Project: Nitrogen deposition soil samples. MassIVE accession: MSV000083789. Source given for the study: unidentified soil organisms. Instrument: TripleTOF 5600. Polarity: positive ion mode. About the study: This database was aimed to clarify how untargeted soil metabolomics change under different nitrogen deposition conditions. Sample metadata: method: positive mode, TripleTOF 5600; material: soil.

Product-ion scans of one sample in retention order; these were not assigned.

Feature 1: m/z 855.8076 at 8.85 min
#m/z,Relative
293.264,16
302.270,5
433.903,48
434.400,24
434.431,2
441.386,2
442.907,19
443.394,2
574.307,1
574.429,3
574.476,5
574.534,100
574.891,2
575.041,51
575.083,4
575.533,4
575.543,1
820.554,3

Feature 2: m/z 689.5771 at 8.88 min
#m/z,Relative
81.020,27
81.074,7
93.071,11
94.032,16
109.105,8
131.087,13
147.119,5
173.136,10
180.177,15
199.146,5
206.152,21
221.174,39
221.188,44
250.179,100
266.168,49
335.212,20
406.310,23
408.307,86
408.328,8
689.568,39

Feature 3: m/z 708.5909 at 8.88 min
#m/z,Relative
133.101,3
171.081,1
191.103,1
195.117,4
265.246,4
267.172,6
282.276,4
283.176,1
285.184,10
325.232,6
339.226,6
373.362,2
391.363,2
408.358,7
409.312,100
409.360,7
410.315,4
427.320,74
427.346,9
427.372,25
673.473,5
708.586,7

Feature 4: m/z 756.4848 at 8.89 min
#m/z,Relative
67.056,1
107.048,2
145.066,8
149.132,16
163.080,10
207.120,7
233.152,5
247.237,13
265.242,8
265.261,13
282.280,100
325.149,3
421.348,3
457.333,24
457.360,17
475.316,7
703.538,4
721.560,4

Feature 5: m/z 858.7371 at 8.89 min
#m/z,Relative
71.086,1
81.069,2
83.086,3
95.086,2
97.101,7
109.101,2
111.116,5
123.116,2
125.133,4
137.133,3
139.147,2
151.148,2
153.165,2
165.162,1
167.179,1
179.180,1
209.225,1
249.258,2
263.272,1
291.308,1
333.359,1
361.381,14
361.405,2
367.391,1
379.392,85
397.406,22
415.414,100
577.468,31

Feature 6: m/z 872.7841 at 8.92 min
#m/z,Relative
170.010,6
247.242,2
265.255,3
282.278,29
309.237,3
309.249,3
309.736,4
338.197,18
339.206,35
340.206,3
377.317,5
449.877,4
450.378,11
450.876,52
451.380,19
573.414,2
573.455,5
591.008,9
591.419,2
591.443,2
591.507,100
592.013,35
619.470,21
620.463,2
620.491,2
732.140,9
732.169,2
732.651,2

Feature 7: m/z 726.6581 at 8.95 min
#m/z,Relative
69.070,2
71.088,2
79.055,2
97.104,2
135.120,12
167.143,3
203.184,3
255.226,3
265.254,4
282.277,20
301.750,4
313.270,4
335.328,7
353.342,13
381.317,2
409.344,4
409.374,10
427.302,5
427.375,100
445.340,4
445.384,19
645.630,4
690.635,4
691.484,6
708.601,1
723.565,8
723.602,4

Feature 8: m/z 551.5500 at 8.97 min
#m/z,Relative
69.072,4
81.076,2
95.085,4
97.107,4
107.051,4
111.079,2
111.118,2
119.086,2
121.101,1
135.119,2
139.114,2
156.137,2
163.077,2
170.150,1
247.245,3
254.208,5
265.255,9
270.238,1
270.282,100
282.277,55
283.287,8
393.331,2

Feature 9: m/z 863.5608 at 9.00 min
#m/z,Relative
121.102,2
207.140,9
225.149,6
336.173,7
386.331,6
447.318,8
465.316,5
663.440,2
681.460,2
681.498,4
699.473,25
792.532,9
798.514,2
810.518,2
810.543,9
828.498,28
828.533,100
863.557,77

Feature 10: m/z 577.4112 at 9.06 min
#m/z,Relative
67.057,2
81.071,4
83.085,4
85.102,3
93.072,4
95.086,2
97.063,3
97.099,4
109.101,2
111.081,2
128.107,3
247.235,7
265.258,6
270.277,36
279.268,8
282.280,39
282.308,3
291.267,9
296.243,2
296.292,20
308.300,6
397.345,100
415.363,5
515.388,7
515.429,2
559.437,2
559.532,3
560.390,2

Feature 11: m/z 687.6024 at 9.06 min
#m/z,Relative
95.085,3
105.070,4
111.046,1
123.111,2
129.052,3
131.086,3
157.105,3
161.133,3
270.279,4
282.286,1
330.270,8
331.210,1
370.303,15
370.321,5
380.311,5
384.324,28
387.328,13
388.352,8
397.354,4
401.347,6
401.367,4
577.404,3
651.589,100
669.592,26
669.630,4
669.646,5
671.328,5
671.378,16

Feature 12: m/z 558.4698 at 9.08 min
#m/z,Relative
67.055,3
81.073,4
83.085,2
89.059,5
93.080,2
95.087,2
95.092,2
97.102,2
133.099,6
149.130,7
161.130,2
258.210,3
259.150,5
264.274,11
282.280,19
300.213,4
300.286,11
469.411,2
484.407,5
522.438,7
522.456,19
523.387,13
523.411,8
540.411,14
540.455,100
541.394,8
558.474,15

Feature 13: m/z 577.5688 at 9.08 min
#m/z,Relative
81.072,3
83.086,4
95.086,2
97.100,3
107.086,1
109.102,2
114.090,2
125.096,2
128.107,1
135.116,3
149.134,3
163.149,4
191.181,2
235.165,3
247.235,1
247.248,2
261.256,4
265.253,4
270.278,11
279.258,3
279.271,7
282.279,48
291.263,4
296.299,22
308.291,7
397.348,100
415.351,3
415.391,1

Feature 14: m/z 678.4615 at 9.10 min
#m/z,Relative
81.070,1
91.052,2
145.105,4
163.081,4
184.074,3
207.136,2
235.166,4
291.223,3
305.146,8
311.160,2
351.227,4
379.366,7
599.423,14
625.461,3
625.499,6
660.440,6
661.462,15
661.511,12
678.460,100

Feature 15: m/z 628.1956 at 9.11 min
#m/z,Relative
73.048,11
83.085,2
95.089,1
107.050,1
147.067,4
149.040,2
199.149,1
207.032,12
221.080,2
223.061,25
248.999,1
265.025,5
266.997,33
279.234,2
281.052,26
285.008,1
297.083,9
325.286,1
339.035,1
341.018,23
355.069,100
371.098,71
407.378,1
413.362,2
429.090,12
445.121,11
575.459,1
610.451,1

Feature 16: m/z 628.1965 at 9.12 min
#m/z,Relative
73.048,10
147.069,2
149.043,3
207.036,10
221.085,2
223.042,1
223.064,22
266.174,1
267.000,29
279.236,1
281.053,26
297.085,7
324.985,1
339.034,2
339.047,2
340.998,2
341.020,19
342.024,3
355.072,100
369.934,4
371.102,62
429.091,18
445.122,19
575.466,1
593.145,1
593.471,1
610.487,1

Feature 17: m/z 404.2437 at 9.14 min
#m/z,Relative
77.039,2
79.057,8
83.087,8
91.056,8
95.088,7
103.055,2
105.071,32
107.049,69
109.065,9
119.087,20
121.065,30
131.047,13
131.105,13
133.064,96
135.082,18
145.064,32
147.079,58
163.077,100
163.115,3
165.082,12
166.085,17
181.086,48
189.098,6
237.151,28
239.110,5
263.158,18
404.240,18

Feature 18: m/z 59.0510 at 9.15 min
#m/z,Relative
41.042,5
42.012,15
43.020,100
43.450,2
54.013,4
59.049,1

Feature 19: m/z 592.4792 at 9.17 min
#m/z,Relative
71.087,1
81.070,3
83.086,2
95.087,2
97.100,2
107.087,1
109.099,1
135.118,2
139.114,1
149.133,2
163.148,3
363.368,4
373.346,5
391.353,11
409.369,10
412.354,1
430.375,1
441.407,1
465.392,42
465.421,3
483.401,30
539.399,1
539.425,4
539.444,3
557.396,1
557.439,100
558.458,1
574.438,2

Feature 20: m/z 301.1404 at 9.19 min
#m/z,Relative
77.037,13
284.293,52
301.144,100

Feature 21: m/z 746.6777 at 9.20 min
#m/z,Relative
131.084,2
355.300,5
367.303,2
384.326,42
401.352,37
663.513,1
665.594,100
666.602,5
683.606,23
693.492,1
701.618,50
739.565,1
746.687,4

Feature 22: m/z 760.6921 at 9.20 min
#m/z,Relative
105.071,1
131.085,1
145.102,1
300.239,1
353.290,1
355.303,5
367.300,1
384.327,41
401.351,37
665.600,100
683.607,17
701.618,43
702.616,3
760.687,13

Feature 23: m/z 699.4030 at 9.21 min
#m/z,Relative
105.069,6
119.086,4
131.085,3
353.281,5
355.298,4
382.307,19
384.328,37
399.336,21
400.319,8
400.349,3
401.353,22
417.337,4
417.350,5
438.351,3
646.492,4
663.454,8
663.509,3
663.581,100
664.445,4
664.470,4
664.516,5
665.583,5
681.459,8
681.493,4
681.587,73
681.645,4
682.496,10
699.405,11

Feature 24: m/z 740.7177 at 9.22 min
#m/z,Relative
100.113,2
311.297,1
364.358,7
381.383,26
441.390,3
627.610,1
645.628,100
646.639,1
663.639,23
681.650,72
722.601,2
738.237,1

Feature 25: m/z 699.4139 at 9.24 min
#m/z,Relative
81.068,2
100.113,9
105.070,2
117.140,4
119.087,4
157.102,2
247.248,3
355.295,2
364.355,43
365.282,2
367.297,2
369.144,2
381.385,100
382.313,7
384.330,15
399.343,4
400.329,4
400.343,2
401.353,9
417.351,8
627.620,3
645.627,83
663.458,2
663.582,36
663.635,3
681.442,3
681.490,3
681.593,34

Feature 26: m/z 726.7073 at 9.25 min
#m/z,Relative
100.113,2
105.070,5
117.069,4
131.083,5
145.102,3
201.167,2
229.192,2
257.193,2
268.264,1
286.214,1
300.236,2
337.284,2
353.293,2
355.301,16
364.360,10
367.295,9
381.383,32
384.323,61
401.350,11
627.609,1
645.570,2
645.631,100
663.638,25
665.546,1
665.590,9
681.645,74
681.724,1
724.300,2

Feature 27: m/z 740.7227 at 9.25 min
#m/z,Relative
100.112,2
294.279,1
364.361,9
381.379,27
645.629,100
646.614,1
663.627,27
663.669,4
681.650,71
682.646,2
687.592,1
722.618,1
726.583,3
726.610,5
726.637,2

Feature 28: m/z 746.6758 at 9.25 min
#m/z,Relative
105.070,1
131.085,1
355.299,3
367.300,1
384.325,35
401.352,31
645.624,1
665.596,100
666.600,3
683.608,16
701.617,47
746.676,5

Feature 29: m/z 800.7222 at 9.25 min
#m/z,Relative
100.111,3
118.123,1
121.100,1
271.209,3
355.286,5
355.302,8
367.316,5
384.327,53
401.352,31
435.322,1
455.343,2
663.507,3
665.543,3
665.588,100
683.568,5
683.601,6
701.616,36
701.653,4
701.677,2
765.552,5
782.593,3
800.731,7

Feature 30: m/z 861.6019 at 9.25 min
#m/z,Relative
118.123,5
118.134,2
153.127,5
169.127,5
171.134,5
212.163,3
230.177,3
240.164,21
321.258,4
339.258,5
384.322,4
491.388,2
509.415,3
545.443,8
598.426,82
651.505,5
665.586,5
666.607,5
679.524,43
680.491,7
697.517,6
697.543,12
715.536,100
716.547,7
744.509,4
843.574,5
843.615,5
861.613,48
